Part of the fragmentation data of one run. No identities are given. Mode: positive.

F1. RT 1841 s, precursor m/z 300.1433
# +++ over 50%
226.0474	239.9676	282.2406	283.1573
# ++ 15 to 50%
158.9543	199.0907	200.2151	212.0758	225.0284	240.9567	241.8802	242.8451	254.1829	265.2508

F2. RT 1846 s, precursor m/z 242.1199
# +++ over 50%
182.0261
# ++ 15 to 50%
169.0033	183.9651	200.1194	213.8275	224.1740	225.2805	242.1204
# + up to 15%
98.0931	170.1281	182.9761	186.1448	197.1886	206.1664

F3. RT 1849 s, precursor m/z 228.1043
# +++ over 50%
169.0232	170.0350	192.2173	210.1087	211.1536
# ++ 15 to 50%
122.0405	168.0159	182.0663	193.1691
# + up to 15%
166.1878	175.1574	186.0662	186.9848	200.1305

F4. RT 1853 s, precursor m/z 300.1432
# +++ over 50%
240.0806	245.1815	282.3237	283.1335
# ++ 15 to 50%
153.1520	212.1140	241.0274
# + up to 15%
70.0461	111.1446	114.0142	186.0470	192.1188	226.2055	228.0178

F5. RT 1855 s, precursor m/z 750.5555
# +++ over 50%
732.3915	750.5609
# ++ 15 to 50%
614.0766	662.7679	665.2432	690.3588	692.3144	715.4927	733.4784
# + up to 15%
478.0864	648.6116	661.5464	691.2840	714.5146

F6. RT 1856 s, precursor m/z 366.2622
# +++ over 50%
306.1496	348.2887	349.2635
# ++ 15 to 50%
231.0408	279.2004	307.1267	308.1665	330.2993	331.3117
# + up to 15%
123.0689	236.7844	277.3056	309.1693	320.2983

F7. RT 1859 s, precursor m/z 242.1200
# +++ over 50%
181.9861	224.0787
# ++ 15 to 50%
98.1172	169.1140	200.0849	225.1834
# + up to 15%
106.0636	109.0828	165.1220	166.1654	168.1194	183.1354	184.1373	196.1247

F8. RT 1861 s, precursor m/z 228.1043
# +++ over 50%
168.0269	170.0262	186.9713	210.0768	211.1559
# ++ 15 to 50%
175.1760	182.0261	186.0096	192.0706	193.1352
# + up to 15%
154.0388	166.0735	171.0230	196.1560

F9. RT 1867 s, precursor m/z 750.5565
# +++ over 50%
732.5528	750.5566
# ++ 15 to 50%
662.5187	663.4570	665.3195	690.4528	692.4584	715.4487	733.5057
# + up to 15%
209.2336	614.0265	676.6370	691.5569	702.4171

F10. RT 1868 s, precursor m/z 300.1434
# +++ over 50%
282.2729
# ++ 15 to 50%
199.1736	240.1944	241.1600	283.1469
# + up to 15%
95.0194	156.1578	207.9163	211.1290	212.0210	238.2028	242.8633	267.2629	269.8310

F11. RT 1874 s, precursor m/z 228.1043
# +++ over 50%
170.0461	210.1053	211.0465
# ++ 15 to 50%
168.1110	169.1364	175.0353	186.1992	192.1924	193.1219
# + up to 15%
111.9855	155.1212	182.1740	186.9690	200.1220

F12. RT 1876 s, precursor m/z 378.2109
# +++ over 50%
360.2684
# ++ 15 to 50%
99.0150	101.0752	115.1150	141.1166	292.9503	318.2022	319.1843	320.2107	336.8842	361.1683
# + up to 15%
123.0045	290.3216	332.2961

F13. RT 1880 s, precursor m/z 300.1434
# +++ over 50%
283.2882
# ++ 15 to 50%
114.0167	200.0315	226.0613	240.2606
# + up to 15%
116.0914	123.9894	166.1422	179.1114	186.0880	223.0938	241.0404	272.2752	282.2324

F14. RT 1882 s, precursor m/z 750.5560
# +++ over 50%
750.5645
# ++ 15 to 50%
614.5941	663.4638	665.2792	690.5025	691.3661	692.4086	715.4148	732.1256	732.7783	733.6568	741.6161
# + up to 15%
620.4185	714.4536

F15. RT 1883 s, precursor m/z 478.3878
# +++ over 50%
343.0440	460.3092	461.1948
# ++ 15 to 50%
347.1903	349.1506	357.0437	405.1803	418.3211	419.1170	420.2003	437.1268	459.6763
# + up to 15%
297.1717	443.2339

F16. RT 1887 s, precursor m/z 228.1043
# +++ over 50%
169.9747	192.1587	210.1916	211.1558
# ++ 15 to 50%
149.0987	154.1397	167.9995	168.9087	175.1277	182.1983	186.1702	187.0761	193.1595
# + up to 15%
153.0064

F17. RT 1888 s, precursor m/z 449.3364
# +++ over 50%
109.1006	123.1169	337.2336	389.2317	431.3125
# ++ 15 to 50%
95.0848	104.9920	137.0568	151.1479	158.9658	236.0771	334.3456	361.2994	398.9926

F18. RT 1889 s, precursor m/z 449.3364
# +++ over 50%
431.3167
# ++ 15 to 50%
361.1895	389.1898	391.1826	432.2276
# + up to 15%
277.1555	291.1047	313.0396	375.2449	390.1236	403.3215	413.3088	433.0323	440.3045

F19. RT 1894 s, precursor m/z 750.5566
# +++ over 50%
750.5515
# ++ 15 to 50%
614.0664	665.3802	690.4985	691.5368	692.3247	714.3940	732.5066	733.4954
# + up to 15%
615.0189	663.5565	715.9384	720.4415	741.7062

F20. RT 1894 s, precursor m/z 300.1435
# +++ over 50%
240.1422	245.2726	282.1501	283.2616
# ++ 15 to 50%
127.0390	149.0464	218.1389	242.2311
# + up to 15%
82.0947	213.1490	242.8687	254.1063	273.3045

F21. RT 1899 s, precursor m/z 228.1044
# +++ over 50%
170.0846	210.0910	211.1738
# ++ 15 to 50%
167.9642	169.1549	182.2284	186.1125	187.0209	192.1633	193.1857	200.1190
# + up to 15%
83.9966	110.1460	154.0357

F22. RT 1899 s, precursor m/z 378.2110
# +++ over 50%
262.0470	280.0570
# ++ 15 to 50%
226.0702	242.0322	261.0433	279.0531	360.2593
# + up to 15%
120.1283	132.1466

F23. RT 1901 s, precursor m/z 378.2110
# +++ over 50%
360.1526	361.1742
# ++ 15 to 50%
97.0454	99.0571	113.0258	122.9796	248.0615	262.0120	290.1614	318.0594	319.0434	336.0982	342.2079
# + up to 15%
140.9548

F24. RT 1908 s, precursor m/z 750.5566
# +++ over 50%
692.4413	732.4689
# ++ 15 to 50%
520.4758	560.3394	614.1627	620.3535	663.4567	664.9430	665.8350	676.4956	690.4066	691.3842	715.3516	733.3948

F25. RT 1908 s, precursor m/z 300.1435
# +++ over 50%
197.0937	208.0648	282.1281	283.1206
# ++ 15 to 50%
113.1042	136.8740	193.2125	199.1132	210.0148	236.9160	239.2891	240.9325	255.1432	257.9679

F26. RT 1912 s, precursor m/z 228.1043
# +++ over 50%
168.0309	193.1522	210.0671
# ++ 15 to 50%
109.0489	112.9732	169.0665	169.9603	182.1459	186.0229	192.1226	211.0884
# + up to 15%
125.0998	156.0950	175.0809

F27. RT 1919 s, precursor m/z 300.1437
# +++ over 50%
266.2381	282.1830	283.1568
# ++ 15 to 50%
132.9105	168.0178	187.1012	245.0832	258.1373
# + up to 15%
114.0003	168.9197	208.2348	224.0524	225.9829	241.0446

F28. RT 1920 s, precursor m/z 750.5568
# +++ over 50%
663.5071	665.3424	690.4099	732.5272	733.6490
# ++ 15 to 50%
607.5672	614.1833	615.1478	618.3843	662.4765	691.3210	692.5128	714.4394	715.5695

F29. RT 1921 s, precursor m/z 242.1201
# +++ over 50%
181.8856	224.0446
# ++ 15 to 50%
169.1293	183.0029	200.0244	225.1099
# + up to 15%
139.8899	142.0150	156.1693	165.1743	170.1689	196.1248	197.1444	207.0800

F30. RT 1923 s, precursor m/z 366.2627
# +++ over 50%
348.2186
# ++ 15 to 50%
97.0998	100.9942	139.0824	159.8638	184.0739	203.9334	218.1215	230.0243	244.9399	248.2370	251.3061	313.2131	348.3281

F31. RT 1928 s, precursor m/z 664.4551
# +++ over 50%
608.3003
# ++ 15 to 50%
552.2286	607.3840
# + up to 15%
551.2531	629.4585	646.4241	647.3979

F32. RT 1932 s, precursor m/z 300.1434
# +++ over 50%
283.1695
# ++ 15 to 50%
140.0002	161.0224	167.9583	203.9204	209.1961	255.1736	282.1275
# + up to 15%
171.9569	202.0113	210.0868	239.9714	240.9781	258.2884

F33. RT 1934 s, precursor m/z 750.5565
# +++ over 50%
665.1792	692.3286	732.6073
# ++ 15 to 50%
614.1777	620.2338	663.6327	689.7551	690.4232	693.2222	704.6546	714.2632	715.5384	731.9402	733.6536

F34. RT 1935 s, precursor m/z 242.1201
# +++ over 50%
182.0475	224.1310
# ++ 15 to 50%
183.1406	200.0545	225.2276
# + up to 15%
81.1087	115.0742	169.0722	184.1278	196.0822	198.1053	206.1502	210.1246	223.2439

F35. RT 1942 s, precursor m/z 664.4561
# +++ over 50%
608.3674
# ++ 15 to 50%
552.3146
# + up to 15%
551.3708	607.3441	629.5269	646.5876	647.5298

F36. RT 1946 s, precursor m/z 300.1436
# +++ over 50%
265.2676	282.2117	283.1930
# ++ 15 to 50%
110.1166	170.1090	221.0408	240.0565	240.8789	242.8574	244.9866	255.2181	256.8930	283.8887	290.8305

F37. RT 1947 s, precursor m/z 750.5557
# +++ over 50%
665.1566	690.4725	692.3168	732.4350
# ++ 15 to 50%
614.4209	620.4799	635.9954	662.5682	663.6025	676.5845	691.2909	703.6339	715.1163	733.6332

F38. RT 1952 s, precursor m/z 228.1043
# +++ over 50%
170.1440	210.1136	211.1495
# ++ 15 to 50%
168.0135	185.9784	187.0478	192.1215	193.2210
# + up to 15%
113.9604	137.1257	154.0185	155.1183	171.0552	175.2175

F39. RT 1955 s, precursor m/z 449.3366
# +++ over 50%
389.2679	431.2714	449.3405
# ++ 15 to 50%
361.3509
# + up to 15%
123.0726	313.1795	335.1913	337.2651	366.8571	375.2219	390.1637	391.3212	432.2906	440.3321

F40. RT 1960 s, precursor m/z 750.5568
# +++ over 50%
732.3730
# ++ 15 to 50%
614.1618	620.4195	662.4254	663.4103	665.2291	689.7855	690.6701	691.7388	692.4862	715.4910	733.4053
# + up to 15%
615.0508	618.3065

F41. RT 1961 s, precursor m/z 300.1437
# +++ over 50%
169.1345	215.1094	218.1034	245.0626	264.0049	282.1156
# ++ 15 to 50%
120.9163	152.0413	164.0071	189.1429	201.0540	229.1344	240.1534	283.1231

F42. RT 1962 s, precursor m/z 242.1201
# +++ over 50%
182.0203	224.1578
# ++ 15 to 50%
200.1198	225.1745
# + up to 15%
98.1103	123.0994	124.1570	181.1017	182.8754	184.1627	196.2170	197.2274	199.0862	206.1229

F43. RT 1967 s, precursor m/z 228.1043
# +++ over 50%
168.0791	192.2281	210.0352	211.0630
# ++ 15 to 50%
169.1136	170.0616	175.0618	182.0795	186.2401	193.1898
# + up to 15%
108.0165	114.0766	156.0609	187.0145

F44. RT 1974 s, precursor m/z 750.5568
# +++ over 50%
750.5536
# ++ 15 to 50%
614.1838	663.4763	690.5375	692.3538	732.5119	733.4393
# + up to 15%
615.1487	664.6680	665.4698	691.4029	693.4117	714.9269	715.6038

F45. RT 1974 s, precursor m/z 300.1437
# +++ over 50%
240.1395
# ++ 15 to 50%
78.9241	123.0448	242.2087	252.1115	254.1078	272.2143	283.2094
# + up to 15%
82.9997	113.0874	155.0351	212.2341	256.7701	265.3149

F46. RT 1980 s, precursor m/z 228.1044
# +++ over 50%
168.0425	192.1970	210.1465	211.1620
# ++ 15 to 50%
169.0768	170.0341	182.1393	186.1398	186.9130	193.2314
# + up to 15%
152.1091	156.0196	165.0834	175.0381

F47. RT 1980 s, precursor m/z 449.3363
# +++ over 50%
109.1009	277.1404	337.2331	361.3050	389.2429	431.3130
# ++ 15 to 50%
97.1004	123.0407	123.0803	123.1174	137.1322	193.0823	347.2961	431.2335

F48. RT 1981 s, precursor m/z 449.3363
# +++ over 50%
389.3212	431.2541
# ++ 15 to 50%
361.3445	391.3141	432.2169
# + up to 15%
335.1385	337.2736	347.3485	349.3160	375.1220	403.4058	405.3489	413.2854	440.5009

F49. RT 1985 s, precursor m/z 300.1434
# +++ over 50%
240.1005	242.2264	258.0698	282.0394	283.2001
# ++ 15 to 50%
114.1091	146.8844	190.0181	225.1906	226.2674	241.1185	245.1583	249.2284	255.2400

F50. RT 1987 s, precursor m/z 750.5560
# +++ over 50%
665.1718	692.4066	732.4701
# ++ 15 to 50%
604.6700	607.2509	663.3675	672.8804	676.4377	681.3989	689.8553	690.7053	693.2430	714.2695	733.5058

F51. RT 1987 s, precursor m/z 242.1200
# +++ over 50%
182.0184	224.1423	225.1100
# ++ 15 to 50%
169.0305	196.0493	197.0924	199.1169	200.1639
# + up to 15%
183.0565	183.9931	184.8524	206.1911	207.1783	213.9781

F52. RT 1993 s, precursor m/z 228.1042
# +++ over 50%
210.1508	211.1199
# ++ 15 to 50%
168.0431	169.1866	170.1741	175.1724	187.0932	192.1535	193.2419
# + up to 15%
142.1034	154.9103	186.1179	198.1847	200.2356

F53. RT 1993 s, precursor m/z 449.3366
# +++ over 50%
123.0808	123.1171	335.1783	337.2369	361.3028	389.2290	431.2827	431.3455
# ++ 15 to 50%
109.1007	137.0587	184.0620	214.2097	347.3000	371.1870

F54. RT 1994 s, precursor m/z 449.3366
# +++ over 50%
389.2432	431.3099
# ++ 15 to 50%
361.2712	391.2820	432.3418	440.3393
# + up to 15%
347.3215	349.3829	364.1642	367.1048	371.2418	375.2201	408.2274	413.2988

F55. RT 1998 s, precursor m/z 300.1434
# +++ over 50%
282.2163	283.1949
# ++ 15 to 50%
93.0406	109.0825	197.1082	215.1054	240.1116	258.2046	265.2477
# + up to 15%
114.1264	166.9437	226.9813	238.1753	254.2828

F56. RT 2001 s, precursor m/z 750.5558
# +++ over 50%
665.2620	690.3715	692.3306	732.5406	733.5268
# ++ 15 to 50%
614.2079	620.4896	634.5898	663.4573	664.5381	666.0640	691.4758	704.1329	715.4518

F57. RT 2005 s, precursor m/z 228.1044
# +++ over 50%
168.0600	186.8069	192.1363	210.1347	211.0355
# ++ 15 to 50%
140.0604	169.0616	170.0522	182.0846	185.9593	193.1049
# + up to 15%
134.0293	135.9943	200.0397

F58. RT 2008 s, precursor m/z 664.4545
# +++ over 50%
608.3500
# ++ 15 to 50%
552.2784	607.3685
# + up to 15%
551.2900	629.5109	646.5396	647.4685

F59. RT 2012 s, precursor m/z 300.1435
# +++ over 50%
114.0265	215.2052	256.2222	266.2788	282.2166
# ++ 15 to 50%
158.8899	169.9460	212.8644	254.1557	273.0449	283.2057
# + up to 15%
74.1000	244.2468	245.1764

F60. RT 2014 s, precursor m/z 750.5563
# +++ over 50%
692.3463	732.3385	733.5165
# ++ 15 to 50%
614.0723	663.4960	665.2688	668.8023	687.4518	690.5502	691.4755	714.7907
# + up to 15%
662.6351	689.6223	715.6874

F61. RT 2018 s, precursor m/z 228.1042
# +++ over 50%
167.9751	209.9948	211.0964
# ++ 15 to 50%
169.0154	170.0208	182.1420	185.8611	186.9745	192.1593	193.2443
# + up to 15%
74.0919	135.0196	140.0055	197.9942

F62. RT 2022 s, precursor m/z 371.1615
# +++ over 50%
355.0264
# + up to 15%
129.0183	147.0800	195.0703	239.1188	255.0814	259.2206	268.3141	283.1673	289.0114	311.1739	353.2224

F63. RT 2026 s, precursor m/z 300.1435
# +++ over 50%
282.2591	283.2312
# ++ 15 to 50%
111.0269	123.0565	240.2254
# + up to 15%
86.0741	114.0703	129.0771	140.0833	165.0733	169.1586	197.1481	203.8249	208.0985

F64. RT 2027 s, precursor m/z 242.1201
# +++ over 50%
181.9321	224.1494
# ++ 15 to 50%
169.1175	183.1398	199.9777	225.1876
# + up to 15%
80.9800	97.9277	122.0905	168.0557	184.1049	196.0803	198.0640	223.2741

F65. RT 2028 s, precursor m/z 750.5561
# +++ over 50%
665.3698	692.4327	732.4332
# ++ 15 to 50%
564.2437	614.1761	615.1417	620.3248	663.4294	668.1308	690.3464	691.2488	714.2545	715.8036	733.5881

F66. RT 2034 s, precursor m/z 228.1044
# +++ over 50%
210.1963	211.2330
# ++ 15 to 50%
168.1120	169.0191	170.0781	182.2167	192.2043	193.1319
# + up to 15%
126.0821	154.1767	155.1091	175.1369	186.1305	187.0937

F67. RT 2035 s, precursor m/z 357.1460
# +++ over 50%
208.9839	283.1473	339.2681
# ++ 15 to 50%
122.9701	137.0745	197.0835	223.0239	225.1270	265.1703	269.1304	297.1058	315.2441	329.2489	340.3202

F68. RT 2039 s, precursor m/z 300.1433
# +++ over 50%
245.1519	282.2380	283.1521
# ++ 15 to 50%
114.0808	169.1782	228.2211	259.1801
# + up to 15%
123.9188	139.1718	159.0071	198.8677	222.8569	240.2350	240.8764

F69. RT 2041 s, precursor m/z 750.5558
# +++ over 50%
665.3523	690.4212	692.4827	732.6426	733.5764
# ++ 15 to 50%
490.4428	614.1703	615.1948	617.5478	663.5080	664.6732	691.4038	712.7946	731.7811

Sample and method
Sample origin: Homo sapiens
MS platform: LTQ Velos ETD
Preparation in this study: Modified Folch (MPLEx) extraction of 200 µL CSF; lipids reconstituted in methanol, CSH C18 UPLC, Velos-ETD Orbitrap, positive mode, HCD and CID fragmentation.
Clinical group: undiagnosed disease patient or family member
Method: lipidomics LC-MS/MS positive mode
Material: cerebrospinal fluid
Title: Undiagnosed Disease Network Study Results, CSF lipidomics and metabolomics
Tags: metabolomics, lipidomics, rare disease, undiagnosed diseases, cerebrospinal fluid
